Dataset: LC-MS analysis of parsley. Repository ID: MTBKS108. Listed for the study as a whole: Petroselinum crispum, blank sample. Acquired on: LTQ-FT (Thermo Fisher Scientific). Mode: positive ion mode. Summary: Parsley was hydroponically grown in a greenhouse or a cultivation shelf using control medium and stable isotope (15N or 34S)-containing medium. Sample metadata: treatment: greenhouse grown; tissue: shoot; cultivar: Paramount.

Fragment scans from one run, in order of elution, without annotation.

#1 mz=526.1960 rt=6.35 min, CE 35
mz,intensity
508.8112,100
507.7763,74
485.8365,45
446.5254,61
431.0741,42
208.0445,26
170.2172,26
164.9210,23

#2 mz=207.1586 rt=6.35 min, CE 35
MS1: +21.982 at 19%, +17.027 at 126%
mz,intensity
189.1543,10
151.0585,100
144.9888,35
132.9778,54
88.9804,19

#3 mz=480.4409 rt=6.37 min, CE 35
mz,intensity
463.1097,88
462.1831,100
449.8659,22
447.1276,46
439.7385,61
436.2366,41
421.3775,37
406.8464,35
378.6605,45
194.9600,43

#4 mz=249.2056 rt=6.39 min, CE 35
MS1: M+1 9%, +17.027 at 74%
mz,intensity
231.0392,10
174.9966,7
172.9036,100
116.9744,15
114.9123,37
101.0066,6

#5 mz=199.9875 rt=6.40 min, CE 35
mz,intensity
158.8411,100

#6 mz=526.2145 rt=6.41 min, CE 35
mz,intensity
495.8545,41
451.8664,100
394.0896,43
178.0334,22

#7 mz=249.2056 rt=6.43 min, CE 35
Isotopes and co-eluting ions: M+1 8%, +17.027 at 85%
mz,intensity
231.0759,9
174.9996,6
172.9443,100
117.0230,10
114.9295,31
100.9474,7

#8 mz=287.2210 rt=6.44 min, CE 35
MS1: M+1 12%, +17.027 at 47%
mz,intensity
270.1078,14
269.1265,82
264.0546,7
259.2515,35
258.1773,14
246.0009,39
245.2273,7
243.8456,19
240.9839,18
232.9242,15
230.7654,6
229.1462,20
227.0712,33
224.8731,100
222.9016,41
217.2056,53
207.0794,11
203.0841,9
199.0355,49
196.9191,8
193.0237,6
191.1508,11
189.0098,18
187.0930,27
183.2093,9
174.8035,21
159.1286,13
110.8746,8

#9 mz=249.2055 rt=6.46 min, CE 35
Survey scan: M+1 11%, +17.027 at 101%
mz,intensity
230.8957,10
202.9561,5
174.8105,6
173.0397,100
116.9680,13
114.9332,28
100.8862,7

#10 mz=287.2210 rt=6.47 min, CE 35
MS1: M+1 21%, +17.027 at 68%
mz,intensity
275.0194,21
270.0132,14
269.2583,80
263.7828,7
247.1519,9
245.9986,50
241.1243,29
229.2350,7
227.2659,13
224.8303,41
215.0574,11
212.7493,10
211.0583,6
199.0478,100
189.1078,7
187.0287,7
177.0849,8
174.8810,88
163.1161,6
161.0476,46
158.8900,8
149.1654,17
147.1459,5
124.9236,45
124.1637,4
111.0660,12
107.1101,11
94.9793,6

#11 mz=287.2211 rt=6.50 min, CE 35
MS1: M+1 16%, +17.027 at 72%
mz,intensity
270.8976,4
269.8510,27
269.1669,100
259.1485,11
246.0334,22
245.1264,10
242.1974,6
240.7765,13
239.0629,4
228.2570,19
224.7939,47
223.0688,33
217.0105,14
202.7834,26
200.0901,6
199.0409,19
195.1243,6
188.8980,25
186.8212,21
185.2284,17
177.0256,5
161.0762,24
155.8238,5
124.9493,23
123.1556,15
116.9084,6
110.9551,9
93.0933,7

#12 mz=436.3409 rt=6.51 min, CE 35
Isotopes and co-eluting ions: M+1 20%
mz,intensity
390.9248,100

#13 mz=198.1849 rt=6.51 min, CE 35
mz,intensity
181.0345,8
180.0977,16
163.1813,16
157.0278,13
142.0803,7
139.0678,8
135.0339,15
128.0437,25
125.0786,26
123.0859,8
121.0688,53
114.0278,30
111.0650,41
109.0377,14
107.0543,50
99.9395,30
96.9446,88
94.9512,52
92.9742,33
86.0049,19
85.0673,8
82.9665,100
80.9313,48
79.0080,19
71.9858,17
70.9960,14
68.9799,49
66.9679,17

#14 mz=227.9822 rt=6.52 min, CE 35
mz,intensity
210.1335,4
209.2140,5
186.8861,100

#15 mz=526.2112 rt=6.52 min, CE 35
mz,intensity
507.9300,50
507.0377,29
497.6557,59
490.0012,36
485.2214,73
484.5229,27
483.0474,45
482.0823,69
480.5037,100
453.9445,90
355.1621,48
198.1305,45

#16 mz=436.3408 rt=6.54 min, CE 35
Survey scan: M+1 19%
mz,intensity
391.1342,100
292.1822,4
149.0285,3

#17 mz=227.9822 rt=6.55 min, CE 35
mz,intensity
209.2173,4
186.9223,100

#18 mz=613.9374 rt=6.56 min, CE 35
mz,intensity
580.1328,9
577.9866,19
572.8320,13
569.0291,18
548.7767,15
533.9034,9
524.2069,30
468.9350,15
359.0156,14
358.2592,20
356.9829,42
282.1523,100
268.2751,14

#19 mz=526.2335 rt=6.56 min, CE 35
mz,intensity
508.6954,31
507.4639,100
505.6718,84
498.8061,74
482.8919,23
481.4736,54
473.0329,15
467.5284,54
462.3535,23
451.8151,19
437.1761,41
427.9859,23

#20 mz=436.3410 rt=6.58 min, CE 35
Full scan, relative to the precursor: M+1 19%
mz,intensity
390.9315,100

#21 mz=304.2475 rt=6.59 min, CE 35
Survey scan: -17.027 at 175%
mz,intensity
286.9125,56
285.9219,13
280.8578,12
280.1976,3
263.8942,12
262.8392,100
258.9749,7
218.8493,4
198.9329,4

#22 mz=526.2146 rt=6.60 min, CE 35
mz,intensity
509.0082,35
507.2859,52
484.9716,77
479.9650,67
466.9628,51
463.5217,39
462.7495,19
427.9703,100
240.0136,19

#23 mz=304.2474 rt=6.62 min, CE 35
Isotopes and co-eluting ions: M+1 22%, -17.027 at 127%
mz,intensity
287.0049,52
286.1659,17
263.9027,8
262.9168,100
258.9580,5
258.0029,3
218.8175,4
199.1141,12

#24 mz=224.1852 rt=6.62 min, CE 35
mz,intensity
208.0530,14
207.0285,100
182.9147,83
177.9319,4

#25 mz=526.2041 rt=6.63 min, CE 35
mz,intensity
508.9382,24
508.0760,73
485.5878,28
484.7995,100
479.5411,66
466.9135,20
446.4396,26
421.0046,70
398.3116,32

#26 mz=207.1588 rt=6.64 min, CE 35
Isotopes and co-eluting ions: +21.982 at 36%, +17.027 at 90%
mz,intensity
189.1612,10
150.9655,100
145.0731,31
133.0553,55
119.1050,3
88.9181,23

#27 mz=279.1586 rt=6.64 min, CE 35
mz,intensity
261.0935,11
235.1240,3
233.1049,4
219.9327,3
204.8219,100
204.2079,8
201.0711,6
196.9960,4
167.0270,9
148.9477,39

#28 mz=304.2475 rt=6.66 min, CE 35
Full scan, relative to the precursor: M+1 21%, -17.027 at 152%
mz,intensity
286.9113,66
286.0642,55
280.8200,30
263.8437,20
262.8876,100
259.0624,10
258.0464,4
218.9816,8
198.9605,5
140.9714,3

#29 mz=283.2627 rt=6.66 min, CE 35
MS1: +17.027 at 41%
mz,intensity
267.0374,10
265.3113,100
242.0093,4
241.2441,9
213.2196,3
185.0186,3
177.0899,5
165.1055,9
163.1787,7
155.0441,6
153.1538,3
151.0351,3
149.1586,10
137.0140,4
135.0877,12
122.9397,5
121.1062,6
111.1157,5
108.9514,9
107.0028,6
96.9626,7
94.9848,17
82.9523,5

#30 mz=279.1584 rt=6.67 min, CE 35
mz,intensity
261.0798,10
237.9628,8
221.1731,5
204.7694,100
200.9954,3
167.0071,10
148.9620,39

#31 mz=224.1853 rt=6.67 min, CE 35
mz,intensity
208.1056,13
207.0803,100
205.9977,4
200.7762,6
182.9366,80
177.9908,6

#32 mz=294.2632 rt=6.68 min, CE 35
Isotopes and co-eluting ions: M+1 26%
mz,intensity
275.9893,6
252.8223,3
248.9338,100

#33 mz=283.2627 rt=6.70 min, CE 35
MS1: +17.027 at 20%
mz,intensity
269.0997,3
267.0344,4
266.1184,4
265.1998,100
254.9521,4
247.2528,48
241.9790,17
237.2841,5
227.0374,4
225.0417,6
213.1858,5
191.2254,5
181.1548,5
177.1532,4
163.0598,11
148.9972,16
139.0949,3
137.0357,10
135.0345,20
123.0567,5
111.0266,4
109.0840,23
106.9803,4
97.0287,5
95.0740,17
93.0657,5
85.0535,4
82.9606,5

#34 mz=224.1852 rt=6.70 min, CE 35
mz,intensity
208.0162,11
206.9441,100
200.7677,5
182.9104,94
177.9722,6

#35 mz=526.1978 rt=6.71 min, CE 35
mz,intensity
508.5080,32
497.8282,42
485.4990,100
484.6699,60
480.8181,34
479.6641,48
467.3220,97
464.9501,19
428.1826,26
409.0248,50

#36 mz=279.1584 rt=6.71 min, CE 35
mz,intensity
261.1598,11
243.2313,5
237.9656,6
233.0238,6
221.1496,7
204.9419,100
204.1336,13
166.9489,6
149.0507,35

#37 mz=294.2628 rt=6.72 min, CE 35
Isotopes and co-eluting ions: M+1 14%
mz,intensity
276.9875,3
276.0766,6
252.8094,4
249.1504,100

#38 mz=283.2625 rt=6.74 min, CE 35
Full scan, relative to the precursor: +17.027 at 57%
mz,intensity
267.1460,4
265.2236,100
255.1411,5
247.3136,68
241.8969,21
241.2603,12
236.9703,3
227.1849,7
225.1314,3
213.1039,9
192.8042,4
177.0273,8
169.0998,9
164.9866,13
163.1460,9
151.1172,4
149.1891,16
137.1198,5
135.0459,20
125.1247,4
123.0045,7
121.0890,14
109.0256,13
107.1138,5
97.0299,10
95.0137,20
92.9819,5
80.9983,4

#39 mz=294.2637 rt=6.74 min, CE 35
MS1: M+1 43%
mz,intensity
275.8876,10
253.0205,5
248.9271,100
173.1014,4

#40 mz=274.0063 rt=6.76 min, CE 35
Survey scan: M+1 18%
mz,intensity
256.9857,39
256.1056,100
255.2655,29
254.0414,25
250.8640,32
245.1215,25
232.7823,48
231.2306,11
227.9475,50
218.1187,15
213.0255,29
211.1296,39
203.1893,25
201.9949,11
201.2252,40
199.1657,12
188.9338,33
187.1069,26
177.0946,6
172.8918,5
164.1461,15
158.9157,20
149.0164,7
142.9695,8
107.1363,18
102.0477,5

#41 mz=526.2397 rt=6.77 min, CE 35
mz,intensity
508.3830,75
501.4086,37
490.8394,53
485.4243,72
478.0154,100
472.3343,34

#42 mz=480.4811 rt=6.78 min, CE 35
mz,intensity
462.7805,14
452.9262,16
438.8965,100
391.1010,19
349.8147,17
305.7109,8

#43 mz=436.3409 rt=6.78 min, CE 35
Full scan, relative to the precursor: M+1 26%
mz,intensity
418.9229,6
395.8928,15
394.1515,5
391.9329,100
391.1323,16

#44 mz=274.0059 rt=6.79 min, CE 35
mz,intensity
257.0134,100
255.7233,34
250.9923,24
231.1215,15
230.1129,40
227.9938,9
217.2047,29
215.2115,17
203.1234,23
201.2199,40
189.2270,14
157.0785,13
149.0938,49
135.0771,32
132.8295,13

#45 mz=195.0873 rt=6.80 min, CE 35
mz,intensity
177.1463,11
153.8833,3
138.0464,100
133.0590,5
88.9653,6

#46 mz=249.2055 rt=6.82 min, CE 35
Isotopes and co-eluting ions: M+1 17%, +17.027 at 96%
mz,intensity
230.9823,9
174.9277,5
172.9397,100
116.9785,10
114.9446,27
100.9822,5

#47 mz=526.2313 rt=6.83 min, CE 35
mz,intensity
508.8940,100
485.0041,93
479.4849,23
461.9102,43
446.1141,19
440.8517,41
293.9730,33

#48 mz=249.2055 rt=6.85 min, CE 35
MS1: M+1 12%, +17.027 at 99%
mz,intensity
230.9710,8
174.9889,6
172.9967,100
116.9474,12
114.8621,31
100.9861,6

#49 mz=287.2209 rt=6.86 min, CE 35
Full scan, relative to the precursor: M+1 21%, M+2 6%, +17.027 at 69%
mz,intensity
270.1119,21
269.0982,100
255.3046,8
251.1060,10
245.8977,56
245.0518,7
242.1721,5
240.7801,9
228.1337,5
224.9199,45
223.0671,58
220.0923,6
214.9718,10
207.0639,4
204.9720,7
203.0892,8
201.9260,6
199.1058,63
188.9770,52
186.9053,22
184.8839,6
174.9178,61
171.1797,9
156.9018,6
124.9878,41
110.9150,14
109.0235,8

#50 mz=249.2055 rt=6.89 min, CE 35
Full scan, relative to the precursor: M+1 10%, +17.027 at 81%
mz,intensity
230.9290,8
174.9386,7
172.9996,100
116.9778,15
114.9274,32

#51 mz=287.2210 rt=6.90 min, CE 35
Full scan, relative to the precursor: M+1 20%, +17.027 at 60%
mz,intensity
271.2297,8
269.3347,44
259.0797,9
251.9788,8
247.1824,13
245.9955,33
245.0638,14
241.0342,10
227.9706,19
225.0134,100
222.9201,25
217.1158,9
213.1207,9
199.1292,29
189.1468,11
186.9521,15
185.0184,24
176.0316,9
174.9902,39
167.0939,9
161.0239,34
157.1785,12
151.0983,5
149.0319,8
144.9957,16
133.0660,5
125.0545,7
110.9539,18
